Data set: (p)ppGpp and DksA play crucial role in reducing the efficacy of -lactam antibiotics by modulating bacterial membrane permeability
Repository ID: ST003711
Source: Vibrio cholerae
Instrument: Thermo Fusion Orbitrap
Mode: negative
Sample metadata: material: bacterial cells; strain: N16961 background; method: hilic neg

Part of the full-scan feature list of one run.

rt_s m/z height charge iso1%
853 201.0255 4.0e4 - -
855 336.9713 4.9e3 - -
855 436.7526 4.7e3 - -
857 171.1026 3.9e4 - -
857 490.7740 5.6e3 - -
857 604.7253 5.1e3 - -
859 134.9444 6.1e3 - -
859 164.0208 5.3e3 - -
860 230.9235 8.1e3 - -
860 159.9922 5.8e3 - -
862 203.0231 7.9e3 - -
862 116.0432 4.9e3 - -
864 116.9723 5.0e4 - -
864 83.0249 4.4e4 - -
864 134.0471 3.5e4 - -
864 420.7213 5.3e3 - -
864 232.9756 5.2e3 - -
864 120.9276 4.9e3 - -
866 466.8129 1.5e4 - -
866 141.0304 6.2e3 - -
867 386.8648 1.0e4 - -
867 136.0402 7.0e3 - -
867 72.0089 5.9e3 - -
867 148.0515 5.4e3 - -
867 178.0621 5.0e3 - -
869 566.7877 7.8e3 - -
869 648.7908 5.6e3 - -
869 348.7862 5.1e3 - -
869 566.7696 4.8e3 - -
873 191.1077 5.4e3 - -
873 138.0307 5.2e3 - -
874 468.8677 7.1e3 - -
874 518.6985 4.9e3 - -
876 98.9667 4.6e4 - -
878 115.0399 4.6e4 - -
878 211.1340 5.0e3 - -
880 382.8865 5.2e3 - -
880 375.2757 5.1e3 - -
880 312.8487 5.0e3 - -
883 134.0471 3.3e4 - -
883 173.5508 5.5e3 - -
885 199.1340 1.1e4 - -
887 169.0869 6.2e3 - -
889 83.0249 3.9e4 - -
889 127.0011 3.4e4 - -
889 221.0667 6.1e3 - -
890 113.0606 6.5e3 - -
890 270.2158 5.7e3 - -
892 129.0555 4.3e4 1 8
892 223.0824 6.6e3 - -
892 372.8312 4.9e3 - -
894 136.9226 5.7e3 - -
894 378.8647 5.5e3 - -
894 306.8534 5.3e3 - -
896 112.8969 5.7e3 - -
896 322.7442 5.4e3 - -
897 116.9723 5.1e4 - -
897 622.7496 5.4e3 - -
903 294.9032 4.9e4 - -
903 408.9116 1.5e4 - -
903 291.0275 1.3e4 - -
903 231.0062 5.1e3 - -
903 530.8500 5.0e3 - -
904 98.9667 4.6e4 - -
904 129.0556 4.6e4 - -
904 143.0712 4.3e4 - -
904 91.0035 1.3e4 - -
904 131.0712 1.3e4 - -
906 248.8687 4.9e3 - -
908 588.8345 8.6e3 - -
910 288.8875 1.1e4 - -
910 564.7900 1.0e4 - -
910 272.8381 5.0e3 - -
912 640.7201 4.8e3 - -
912 352.9971 4.8e3 - -
913 116.9723 5.6e4 - -
915 83.0249 4.1e4 - -
915 98.0246 3.8e4 - -
915 127.0011 3.2e4 - -
917 482.8442 9.9e3 - -
919 134.8945 3.1e4 - -
920 648.7908 5.1e3 - -
922 115.0399 4.9e4 - -
922 134.0471 4.0e4 - -
924 392.8803 2.6e4 - -
924 312.9269 5.3e3 - -
927 202.9874 1.4e4 - -
931 262.9554 4.8e3 - -
933 157.0869 3.9e4 - -
935 116.9723 5.0e4 - -
935 152.0464 5.3e3 - -
936 120.0382 2.3e4 - -
940 98.9667 5.0e4 - -
940 352.9192 4.9e3 - -
942 131.0348 8.3e3 - -
945 171.1026 3.8e4 - -
947 83.0249 3.8e4 - -
947 336.8880 5.7e3 - -
949 234.9759 1.3e4 - -
949 132.0301 4.8e3 - -
